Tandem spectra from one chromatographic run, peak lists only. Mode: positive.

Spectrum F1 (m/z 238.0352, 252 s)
124.8920 2 | 124.9912 3 | 135.0113 9 | 142.9934 2 | 145.1015 3 | 167.0223 5 | 167.9585 3 | 167.9923 100 | 168.0726 2 | 168.9969 18 | 169.9887 9 | 173.0436 4 | 193.0727 2 | 201.1277 2 | 238.0337 12

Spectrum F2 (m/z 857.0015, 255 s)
233.1108 10 | 235.9809 11 | 236.9853 12 | 237.9689 12 | 244.8427 9 | 287.1965 17 | 308.2242 10 | 310.2140 8 | 321.7036 10 | 332.0468 15 | 354.0638 9 | 402.9156 13 | 465.1487 15 | 536.2305 7 | 544.8216 18 | 547.2175 8 | 573.8285 8 | 581.2607 10 | 612.8056 7 | 622.0404 7 | 622.2839 16 | 623.0350 8 | 627.1941 14 | 644.0132 100 | 645.0220 19 | 646.0123 11 | 656.9857 9 | 739.8263 8 | 750.0422 8 | 758.0145 8 | 769.1861 12 | 822.3036 8 | 822.3407 12 | 833.8970 7 | 853.9774 12 | 855.0206 10

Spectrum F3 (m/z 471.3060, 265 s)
102.0905 100 | 103.0960 15 | 104.0946 12 | 123.1078 8 | 128.1049 11 | 133.1025 9 | 134.0916 8 | 163.1530 12 | 203.0148 8 | 205.0678 9 | 209.1181 5 | 211.0582 8 | 217.1632 3 | 233.1485 6 | 235.1466 8 | 244.9867 6 | 266.1316 12 | 267.1076 12 | 269.1879 8 | 287.1703 8 | 288.9146 11 | 319.1981 8 | 334.9967 5 | 339.1538 8 | 409.1133 6 | 425.2977 6 | 455.3397 6 | 471.3040 33

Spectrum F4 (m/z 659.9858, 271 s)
117.0378 17 | 131.0749 14 | 133.0871 100 | 139.0715 18 | 159.0953 15 | 165.0884 17 | 166.0891 21 | 168.1046 14 | 175.0995 14 | 177.1115 45 | 179.0724 13 | 188.0996 17 | 190.1184 13 | 210.1204 17 | 221.1371 25 | 227.1050 17 | 243.1551 18 | 244.1463 15 | 267.1514 13 | 282.1914 14 | 305.1538 24 | 327.0408 17 | 329.1606 14 | 348.1624 16 | 349.1818 18 | 358.2364 13 | 372.1944 35 | 373.2453 16 | 398.2214 14 | 401.0926 18 | 406.2148 19 | 485.2965 15 | 508.2795 12 | 578.8065 13 | 602.0342 16 | 609.3007 12

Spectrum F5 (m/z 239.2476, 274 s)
97.9887 6 | 101.1064 20 | 109.0578 5 | 119.0921 9 | 127.0476 9 | 130.1565 4 | 134.0775 3 | 136.0219 8 | 152.0439 8 | 157.1667 100 | 158.1705 12 | 167.9964 6 | 186.0117 6 | 195.0484 5 | 219.1743 7 | 221.1285 5 | 225.9820 3 | 239.2453 59

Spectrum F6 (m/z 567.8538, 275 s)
117.0899 26 | 124.0796 100 | 133.0814 75 | 177.1128 83 | 185.9915 22 | 199.1186 16 | 203.1425 14 | 223.1310 20 | 247.1231 13 | 267.0927 12 | 284.1732 23 | 287.1519 16 | 310.9326 13 | 324.0299 12 | 331.0225 21 | 344.8040 18 | 355.1469 13 | 359.2125 14 | 365.6740 26 | 384.1862 22 | 394.6964 25 | 396.1755 16 | 423.4149 14 | 443.2874 17 | 484.2500 16 | 494.2374 16 | 503.2232 15 | 504.3254 24 | 509.0051 14 | 519.0082 15 | 520.2579 17 | 525.3138 20 | 527.3323 25 | 529.2740 14 | 534.0897 14 | 534.2550 18

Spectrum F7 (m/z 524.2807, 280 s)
147.0399 11 | 175.1568 15 | 177.0536 16 | 185.0876 15 | 213.0627 10 | 213.0909 100 | 213.8600 14 | 214.1185 15 | 225.0939 15 | 233.0619 11 | 252.0391 9 | 261.9528 13 | 264.0887 16 | 265.0893 20 | 267.0181 12 | 267.0484 12 | 272.1509 19 | 286.1008 13 | 307.1676 11 | 312.1972 28 | 315.1675 13 | 319.1272 10 | 321.1385 14 | 334.0821 9 | 334.9803 9 | 339.2172 14 | 344.1340 11 | 361.0150 12 | 398.2125 10 | 411.1469 10 | 439.1354 12 | 442.1843 9 | 447.0573 9 | 481.8206 13 | 489.3022 12 | 493.3055 12

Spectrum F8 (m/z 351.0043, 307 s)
117.0809 10 | 121.0988 21 | 173.0975 16 | 188.1426 14 | 191.1543 15 | 195.0943 14 | 214.1178 30 | 215.0544 15 | 217.1228 20 | 230.8755 11 | 243.2160 8 | 251.0246 13 | 256.2628 12 | 259.0621 14 | 270.1440 18 | 270.1900 100 | 270.9677 20 | 271.1227 15 | 277.1312 9 | 287.1101 13 | 287.9373 5

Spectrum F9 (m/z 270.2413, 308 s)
97.1028 10 | 109.1031 14 | 124.9894 9 | 127.1158 9 | 131.0842 15 | 141.0254 6 | 141.9708 10 | 150.1081 9 | 160.9850 5 | 167.9882 22 | 168.1678 8 | 169.9896 11 | 181.0007 5 | 181.0844 6 | 182.0092 11 | 224.2338 100 | 225.2393 12 | 230.1407 6 | 238.1678 4 | 256.2213 8 | 268.1658 6

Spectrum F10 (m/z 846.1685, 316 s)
143.0823 9 | 147.0437 24 | 165.0788 11 | 200.0790 10 | 209.1299 11 | 226.0275 12 | 226.1438 12 | 279.0483 10 | 285.1588 11 | 287.0543 10 | 292.9639 9 | 301.1593 9 | 305.1050 9 | 313.0589 10 | 319.0009 10 | 339.0768 17 | 339.1843 9 | 343.1190 9 | 355.0764 15 | 359.2112 10 | 373.0700 11 | 407.3228 14 | 415.0498 14 | 431.0421 9 | 505.3484 8 | 512.3573 9 | 537.2503 8 | 559.0103 10 | 561.0037 7 | 561.1373 11 | 605.2510 8 | 644.0179 100 | 772.1426 8 | 799.1645 8 | 812.5139 8 | 842.1147 9

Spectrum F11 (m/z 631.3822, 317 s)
99.0804 4 | 135.0800 3 | 147.1113 3 | 150.1293 3 | 175.1439 3 | 189.1614 14 | 191.1471 4 | 191.1788 3 | 192.1778 3 | 197.1262 3 | 205.1611 8 | 207.1717 6 | 216.1478 3 | 219.0448 3 | 233.1603 5 | 235.1736 4 | 245.1932 3 | 251.1789 3 | 293.0846 3 | 333.2480 4 | 357.2506 3 | 403.0784 3 | 405.3303 5 | 406.3235 9 | 423.3190 10 | 424.3213 3 | 434.9765 3 | 451.3127 3 | 452.3159 6 | 469.2287 3 | 469.3286 100 | 470.3334 37 | 471.3384 7 | 475.9984 3 | 476.1234 3 | 623.0413 3

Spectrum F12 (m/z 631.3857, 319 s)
165.0946 10 | 189.1690 19 | 198.0708 11 | 219.1640 8 | 221.1506 7 | 247.1037 8 | 257.1898 9 | 263.1816 9 | 268.0864 9 | 277.1420 8 | 281.2173 11 | 290.1211 14 | 293.1883 8 | 313.2206 13 | 325.0795 7 | 351.2032 8 | 359.1927 10 | 380.1109 10 | 387.3133 10 | 409.1764 13 | 410.1775 11 | 411.1613 11 | 423.3326 21 | 424.3408 10 | 428.9615 8 | 440.9856 8 | 452.3269 12 | 457.2553 9 | 469.1617 7 | 469.2620 8 | 469.3299 100 | 470.3290 23 | 471.3410 7 | 501.2919 9 | 568.2398 11 | 599.3440 9

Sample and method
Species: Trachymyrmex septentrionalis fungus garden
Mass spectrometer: maXis
Run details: latitude and longitude as deposited: 33.08 N, 81.77 W; method: reverse phase C18, ESI positive, maXis Q-TOF; extract: dichloromethane-methanol 2:1; material: fungus garden
Project: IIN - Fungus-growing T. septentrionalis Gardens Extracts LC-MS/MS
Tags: Trachymyrmex septentrionalis, Fungus-growing ants
